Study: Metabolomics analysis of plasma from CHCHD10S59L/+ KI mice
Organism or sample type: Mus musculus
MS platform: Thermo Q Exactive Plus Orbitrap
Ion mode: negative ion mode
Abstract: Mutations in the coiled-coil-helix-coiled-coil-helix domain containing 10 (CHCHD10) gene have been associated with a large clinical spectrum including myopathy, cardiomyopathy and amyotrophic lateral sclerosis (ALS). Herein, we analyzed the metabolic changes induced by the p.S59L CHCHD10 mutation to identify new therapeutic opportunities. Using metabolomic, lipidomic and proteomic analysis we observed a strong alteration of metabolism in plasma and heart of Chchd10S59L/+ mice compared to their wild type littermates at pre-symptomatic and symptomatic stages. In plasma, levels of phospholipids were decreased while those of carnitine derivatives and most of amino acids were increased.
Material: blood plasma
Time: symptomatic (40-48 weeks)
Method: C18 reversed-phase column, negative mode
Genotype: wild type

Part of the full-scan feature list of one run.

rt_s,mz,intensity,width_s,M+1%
873,834.296,2.0e5,6,43
873,396.892,2.0e5,8,-
873,704.452,4.3e5,5,44
873,718.431,2.3e5,9,-
873,97.930,1.8e5,10,-
873,305.249,7.2e5,3,23
873,173.925,3.8e5,6,-
873,499.365,2.9e5,2,30
873,650.869,2.9e5,7,-
874,508.877,2.0e5,8,-
874,146.922,1.7e5,2,-
874,710.462,2.2e5,4,42
874,453.272,2.5e5,3,26
875,724.442,4.7e5,7,46
875,186.113,1.7e5,5,-
875,740.474,2.2e5,5,47
875,295.185,1.9e5,17,-
875,224.185,1.7e5,19,-
876,689.174,2.3e5,3,31
876,395.229,1.7e5,3,-
876,585.487,2.1e5,2,41
876,426.172,2.0e5,4,-
876,721.463,1.7e5,3,-
876,553.199,6.1e5,3,27
876,429.180,4.3e5,4,24
876,327.255,4.1e5,3,19
876,653.475,3.4e5,2,40
876,647.458,2.1e5,2,46
876,563.506,1.7e5,2,47
876,485.212,9.4e5,3,23
876,479.195,7.1e5,4,28
876,615.170,4.5e5,5,31
876,621.187,3.6e5,3,28
876,683.157,2.4e5,5,-
876,715.445,2.0e5,3,44
877,547.182,5.3e5,4,25
877,468.183,3.5e5,5,34
877,751.145,1.8e5,5,36
877,355.265,4.0e5,3,26
877,410.177,2.9e5,6,-
878,104.953,1.7e5,30,-
878,692.452,9.6e5,6,45
878,295.175,5.3e5,21,-
878,513.428,3.6e5,2,27
879,361.167,1.1e6,20,19
879,599.374,3.2e5,2,37
879,760.440,2.3e5,4,36
880,429.155,3.0e5,20,-
880,497.142,1.7e5,9,-
880,100.925,3.9e5,1,-
882,331.265,5.9e5,3,22
882,100.925,4.7e5,6,-
882,100.932,2.5e5,7,-
882,134.894,2.0e5,25,-
883,118.926,4.0e5,47,-
883,754.489,5.7e5,6,45
884,722.462,2.5e5,6,-
884,132.941,3.4e5,38,-
884,100.932,2.6e5,1,-
884,341.180,1.7e5,16,-
885,75.007,1.9e5,29,-
886,114.933,6.7e5,10,-
886,832.537,2.1e5,11,57
886,582.379,1.0e6,12,-
886,145.923,2.8e5,27,-
886,650.366,2.0e5,12,-
886,97.930,1.9e5,14,-
887,832.608,3.1e5,26,-
887,732.447,2.5e5,6,47
887,100.932,2.4e5,3,-
887,146.960,4.9e5,17,-
888,327.255,5.7e5,3,23
888,583.382,2.9e5,13,26
888,313.239,7.4e5,3,22
889,114.989,1.8e5,3,-
889,834.553,4.3e5,6,40
890,173.925,4.3e5,25,-
891,415.323,1.8e5,2,32
891,100.925,4.6e5,6,10
891,467.287,2.6e5,2,-
892,433.334,2.8e5,3,30
892,307.265,2.7e5,6,-
892,260.902,1.9e5,30,-
893,407.317,1.6e5,4,33
893,114.989,1.9e5,7,-
893,804.577,2.1e5,26,-
894,146.960,4.4e5,7,-
894,830.593,2.8e5,27,-
896,114.933,6.4e5,16,-
896,100.925,4.8e5,26,-
896,802.562,2.7e5,27,-
896,830.521,2.1e5,9,-
896,850.546,1.9e5,9,-
896,465.305,4.3e5,27,35
896,597.306,3.8e5,24,38
896,353.270,3.4e5,2,27
896,712.840,1.8e5,17,-
897,355.322,5.6e5,3,-
897,339.254,2.3e5,3,18
898,858.554,1.9e5,6,-
899,328.904,2.2e5,27,-
900,653.303,1.1e6,25,-
900,342.873,2.0e5,23,-
900,97.930,1.9e5,4,-
900,114.989,1.7e5,4,-
901,100.932,6.0e5,1,-
901,835.556,4.9e5,6,31
901,718.857,3.8e5,17,-
902,146.960,5.2e5,47,-
902,786.845,2.2e5,15,-
902,724.874,2.3e5,23,-
902,644.852,2.5e5,17,-
902,856.536,2.1e5,10,-
903,650.869,5.5e5,20,-
903,61.987,1.6e5,10,-
904,596.394,3.1e5,3,30
904,75.007,1.7e5,8,-
904,412.193,2.4e5,6,-
905,470.198,3.9e5,6,-
905,431.196,3.9e5,4,23
905,753.161,2.4e5,5,-
905,100.932,1.8e5,2,-
905,617.185,4.5e5,5,-
905,691.190,3.1e5,4,-
905,104.953,1.7e5,16,-
905,359.190,1.6e5,18,-
905,419.240,9.5e5,3,27
905,413.223,6.6e5,5,-
905,114.989,2.0e5,7,-
906,487.227,6.3e5,3,25
906,549.198,5.5e5,4,19
906,329.270,2.0e5,2,21
906,515.122,6.7e5,11,23
906,555.215,4.7e5,4,25
906,623.203,3.8e5,4,31
906,428.188,2.9e5,3,-
906,448.138,9.3e5,12,-
906,481.210,5.0e5,5,24
906,685.173,2.9e5,5,36
906,414.226,1.8e5,4,-
906,669.067,4.8e5,60,-
906,583.110,2.6e5,10,-
907,102.956,4.9e5,41,-
907,281.143,1.6e5,14,-
907,664.066,9.1e5,58,-
908,132.941,3.4e5,34,-
909,375.294,5.4e5,4,19
909,636.351,3.4e5,13,-
909,114.989,1.7e5,2,-
910,596.394,6.5e5,11,39
910,61.987,1.7e5,15,-
911,114.933,5.2e5,8,-
911,117.018,2.5e5,2,-
911,752.473,2.4e5,7,-
911,100.932,5.8e5,1,-
912,114.989,1.8e5,1,-
912,309.280,5.5e5,3,28
913,114.989,2.1e5,4,-
913,134.894,2.1e5,4,-
914,90.932,3.2e5,53,-
914,115.907,2.4e5,2,-
914,100.932,2.3e5,2,-
916,580.340,4.4e5,2,40
916,860.568,4.4e5,7,47
916,724.456,2.2e5,3,47
916,114.933,5.3e5,7,-
917,409.312,2.6e5,2,36
917,114.989,1.7e5,3,-
918,498.290,6.4e5,13,31
919,131.034,7.4e5,3,-
919,830.593,2.5e5,17,-
919,326.188,7.0e5,48,13
919,559.365,2.5e5,3,42
919,862.583,2.4e5,5,-
919,650.066,2.0e5,30,-
919,581.347,1.9e5,2,39
920,237.117,5.0e5,15,-
920,479.302,2.2e5,8,-
921,100.925,4.2e5,5,-
921,327.181,1.8e5,34,-
922,114.989,2.4e5,5,-
922,100.932,2.1e5,10,-
923,115.906,2.3e5,3,-
923,665.070,3.5e5,47,-
923,466.308,1.9e5,13,-
923,114.933,5.1e5,5,-
923,393.173,3.9e5,43,-
923,858.553,7.1e5,11,48
924,355.286,2.8e5,3,26
924,515.375,2.0e5,2,25
924,465.305,5.1e5,59,-
924,832.606,2.1e5,23,-
926,505.333,1.9e5,3,35
926,341.270,3.4e5,2,23
926,115.907,2.5e5,6,-
927,89.023,6.8e5,27,-
927,61.987,1.7e5,4,-
927,114.989,1.9e5,3,-
928,114.989,1.7e5,1,-
929,97.930,2.2e5,23,-
929,383.353,2.3e5,3,25
930,114.989,2.1e5,2,-
931,114.989,2.1e5,3,-
934,100.932,2.2e5,11,-
934,115.907,2.4e5,3,-
935,100.925,4.7e5,13,-
936,146.997,2.6e5,5,-
936,114.989,1.9e5,2,-
936,804.577,2.0e5,7,-
936,100.932,5.7e5,1,-
936,114.933,5.1e5,10,-
936,844.572,4.7e5,7,-
936,866.557,2.9e5,7,48
937,417.341,4.0e5,34,-
937,802.562,2.9e5,56,-
937,397.333,2.0e5,2,31
937,114.989,1.8e5,1,-
938,845.576,1.9e5,6,22
939,114.933,5.2e5,4,-
939,114.989,1.9e5,3,-
939,89.023,6.4e5,33,-
940,115.907,2.6e5,2,-
940,311.296,1.7e5,2,-
940,115.932,3.2e5,3,-
940,667.481,2.7e5,5,42
940,112.997,1.7e5,3,-
940,84.989,3.9e5,74,-
941,362.238,2.7e5,26,-
941,114.989,1.7e5,1,-
943,114.989,1.7e5,1,-
944,840.541,1.8e5,5,59
944,472.232,2.1e5,14,42
944,114.933,4.5e5,7,-
944,115.932,2.8e5,1,-
945,443.230,1.9e5,14,-
945,100.925,4.3e5,8,-
945,114.989,1.9e5,3,-
945,90.932,3.9e5,47,-
947,114.989,1.8e5,2,-
947,693.496,1.7e5,4,-
947,536.389,6.3e5,50,-
947,515.375,2.1e5,2,35
948,100.925,4.5e5,4,-
948,385.315,1.1e6,8,29
948,498.290,7.4e5,13,-
948,621.438,3.8e5,3,37
949,115.907,2.3e5,2,-
949,114.989,1.7e5,2,-
950,499.294,1.8e5,14,-
950,114.989,1.7e5,1,-
951,146.960,4.7e5,4,-
952,97.930,2.2e5,13,-
952,842.557,3.9e5,13,48
952,405.194,2.8e5,28,-
952,114.989,1.8e5,2,-
953,114.933,4.4e5,6,-
954,114.989,1.8e5,1,-
954,269.213,1.7e5,19,-
955,114.989,1.7e5,1,-
955,115.907,2.6e5,3,-
957,146.960,4.4e5,6,-
957,114.989,2.0e5,2,-
958,846.588,8.3e5,6,57
958,97.930,1.9e5,6,-
959,92.928,2.1e5,58,-
959,115.932,3.4e5,5,-
959,187.097,3.0e5,3,-
959,114.989,1.8e5,5,-
960,112.997,1.8e5,5,-
960,112.972,1.8e5,2,-
960,100.925,4.2e5,2,-
961,100.932,5.1e5,6,-
962,146.923,1.6e5,5,-
963,819.561,2.4e5,11,-
963,114.989,1.7e5,1,-
963,744.565,3.5e5,2,41
965,114.989,1.9e5,5,-
968,334.907,2.2e5,106,-
968,745.552,5.7e5,10,-
969,746.555,2.9e5,8,-
969,114.933,4.2e5,9,-
970,112.972,1.7e5,8,-
970,100.925,5.5e5,21,-
971,114.989,2.3e5,9,-
971,100.932,5.2e5,5,-
973,90.932,4.2e5,20,-
974,844.573,6.5e5,15,62
974,551.404,1.9e5,22,-
976,100.932,2.3e5,5,-
979,146.960,5.0e5,23,-
980,114.933,4.4e5,14,-
980,173.925,5.5e5,74,-
981,511.329,2.0e5,17,49
981,100.925,4.8e5,2,-
981,130.983,2.5e5,22,14
983,601.412,2.7e5,3,47
983,115.907,2.5e5,2,-
984,747.567,5.1e5,2,42
986,187.941,6.4e5,49,-
986,376.928,3.9e5,3,30
987,668.458,5.5e5,2,44
987,97.930,4.6e5,1,-
987,224.129,1.0e6,3,13
987,114.933,7.3e5,3,-
987,145.923,4.5e5,3,-
987,133.923,3.9e5,3,-
987,134.894,2.5e5,4,-
987,535.386,6.7e5,3,38
987,293.180,3.5e5,2,-
987,101.923,3.0e5,3,-
987,572.482,2.1e5,2,46
987,355.159,2.0e5,3,-
987,528.277,1.6e5,2,46
987,337.206,1.1e6,2,15
987,89.023,8.0e5,22,-
987,221.947,7.1e5,2,-
987,738.533,7.1e5,2,45
987,100.932,6.6e5,3,-
987,110.975,4.4e5,2,-
987,265.148,4.3e5,2,12
987,309.175,3.0e5,1,-
987,281.143,2.9e5,2,-
987,353.201,2.7e5,2,-
987,383.190,2.6e5,2,35
987,61.987,2.5e5,3,-
987,449.220,2.3e5,2,-
987,500.297,2.1e5,2,-
987,483.279,2.1e5,2,50
987,307.196,2.1e5,2,-
987,225.061,1.9e5,2,-
987,469.285,1.8e5,2,-
987,388.253,1.8e5,3,-
987,207.967,1.6e5,3,-
988,697.469,3.9e5,2,47
988,667.459,2.2e5,1,-
989,142.928,1.6e5,3,-
